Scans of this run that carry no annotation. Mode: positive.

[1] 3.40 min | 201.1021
strong (>30%): 101.058 111.043 129.052
medium (5-30%): 112.047 130.059 155.105 183.102
weak (<5%): 109.097 111.117 137.095 147.064 148.069 155.072 165.089

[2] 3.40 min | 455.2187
strong (>30%): 310.152
medium (5-30%): 229.089 257.068 275.078 311.155
weak (<5%): 174.071 185.010 193.060 202.065 276.082 293.090 312.151 347.137 385.114

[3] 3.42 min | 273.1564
strong (>30%): 111.042 129.053 201.110
medium (5-30%): 101.059 112.048 130.053 147.066 156.182 183.098 184.101 202.112 230.058 236.089 271.094

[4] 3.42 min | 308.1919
strong (>30%): 201.110 273.167
medium (5-30%): 129.053 183.099 202.113 229.089 274.168 291.175
weak (<5%): 101.060 111.044 174.071 210.100 274.124

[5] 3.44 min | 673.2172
strong (>30%): 181.048 343.100
medium (5-30%): 140.046 153.054 171.063 182.051 199.056 313.086 325.090 331.151 344.106
weak (<5%): 155.066 200.060 332.156

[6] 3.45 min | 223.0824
strong (>30%): 105.031 107.085 113.058 117.069 119.037 139.072 159.039 161.100 175.049 183.058 184.101 189.082 203.019 218.109

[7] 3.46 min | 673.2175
strong (>30%): 151.037 181.047 313.088
medium (5-30%): 109.029 137.059 163.072 177.089 314.098 325.098 327.148 331.147 333.165 343.097 345.169

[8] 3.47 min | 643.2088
strong (>30%): 151.037 313.091
medium (5-30%): 93.031 169.048 196.109 283.077 295.075 313.161 314.096 325.120 331.151 444.766 561.691 607.229

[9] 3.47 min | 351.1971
strong (>30%): 124.087 127.111 137.060 151.095 161.059 183.083 203.075 220.099 249.148 250.089 258.091 349.114 349.166 349.196

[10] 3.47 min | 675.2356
strong (>30%): 337.103 365.134
medium (5-30%): 115.050 149.058 151.039 163.072 181.049 199.060 313.086 338.108 351.205 366.132 366.183 453.259

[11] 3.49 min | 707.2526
strong (>30%): 365.134 366.136
medium (5-30%): 105.070 151.036 197.019 202.067 204.093 305.167 337.108 357.132 374.724 391.162 472.299 637.191

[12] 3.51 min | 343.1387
strong (>30%): 105.032 163.073
medium (5-30%): 140.053 151.068 164.076 193.069 207.985 226.061 235.130 285.057 290.185
weak (<5%): 107.085 127.030 227.118

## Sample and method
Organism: Homo sapiens
Acquired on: maXis
Run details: material: skin swab
Title: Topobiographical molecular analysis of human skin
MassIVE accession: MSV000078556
